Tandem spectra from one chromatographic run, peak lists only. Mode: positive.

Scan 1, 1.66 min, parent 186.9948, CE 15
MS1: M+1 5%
m/z;int %
51.0712;36
58.9237;100
91.8728;42
92.0164;46
97.9004;62
136.0007;56
137.0942;37
146.9449;46
154.8378;40
165.2053;56

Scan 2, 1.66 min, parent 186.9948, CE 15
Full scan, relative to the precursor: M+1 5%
m/z;int %
61.8611;100
66.0033;57
70.1887;53
77.4294;51
93.6371;84
95.8184;56
112.7850;95
133.9699;41
139.6551;56
165.6073;67

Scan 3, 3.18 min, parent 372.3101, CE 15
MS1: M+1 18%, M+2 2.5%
m/z;int %
63.0227;100
85.0279;100
212.9423;67
221.2119;66
235.7416;58
246.2973;58
284.8581;59
303.8474;81
307.7505;78
369.1897;63

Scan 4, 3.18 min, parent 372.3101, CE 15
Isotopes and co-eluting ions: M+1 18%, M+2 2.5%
m/z;int %
85.0274;42
236.9783;49
253.0443;58
263.7778;39
321.3627;62
350.4102;39
352.7191;38
354.7365;35
361.0400;55
372.3123;100

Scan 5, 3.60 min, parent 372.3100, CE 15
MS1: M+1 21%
m/z;int %
85.0269;12
102.0896;9
116.9143;7
251.9262;8
265.7336;10
273.9225;13
323.8018;7
324.1183;9
363.3212;9
372.3109;100

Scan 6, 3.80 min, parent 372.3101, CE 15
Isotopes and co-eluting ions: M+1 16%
m/z;int %
85.0280;18
121.0659;20
208.1329;45
252.8849;33
263.2135;43
306.1311;18
307.0241;15
313.2388;43
348.2617;26
372.3120;100

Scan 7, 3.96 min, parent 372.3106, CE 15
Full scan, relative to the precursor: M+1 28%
m/z;int %
62.0892;58
85.0294;100
120.0281;51
157.0049;42
211.8133;47
218.8151;51
228.0993;43
258.8174;44
313.2950;47
347.2065;57

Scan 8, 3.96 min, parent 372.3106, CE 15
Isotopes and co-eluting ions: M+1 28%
m/z;int %
101.0171;41
117.0251;23
148.1104;19
155.0855;22
241.0157;30
254.7123;19
296.2751;21
313.2362;18
359.0158;30
372.3107;100

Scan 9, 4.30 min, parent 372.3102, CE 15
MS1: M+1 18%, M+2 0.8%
m/z;int %
73.0108;19
85.0288;42
177.1535;15
205.8778;100
205.9327;36
205.9892;45
206.7647;19
207.1263;17
370.7533;26
372.3109;96

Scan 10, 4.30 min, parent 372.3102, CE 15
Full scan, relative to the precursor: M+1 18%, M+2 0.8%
m/z;int %
85.0292;29
111.0426;38
133.0177;26
153.0908;26
157.0336;32
289.7606;25
317.0813;34
366.9001;29
372.3065;100
372.3146;48

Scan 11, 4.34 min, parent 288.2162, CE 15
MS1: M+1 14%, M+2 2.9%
m/z;int %
73.8780;49
99.9579;50
125.1055;79
146.0361;100
195.1583;47
202.8674;71
207.0351;49
242.1960;51
246.9817;69
282.9352;60

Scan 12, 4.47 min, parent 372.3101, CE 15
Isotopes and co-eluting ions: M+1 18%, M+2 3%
m/z;int %
85.0320;6
101.9773;8
189.9312;10
206.9529;8
215.0871;9
227.1006;7
304.8184;8
314.2415;7
343.0773;10
372.3102;100

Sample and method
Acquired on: Waters SYNAPT G2-S
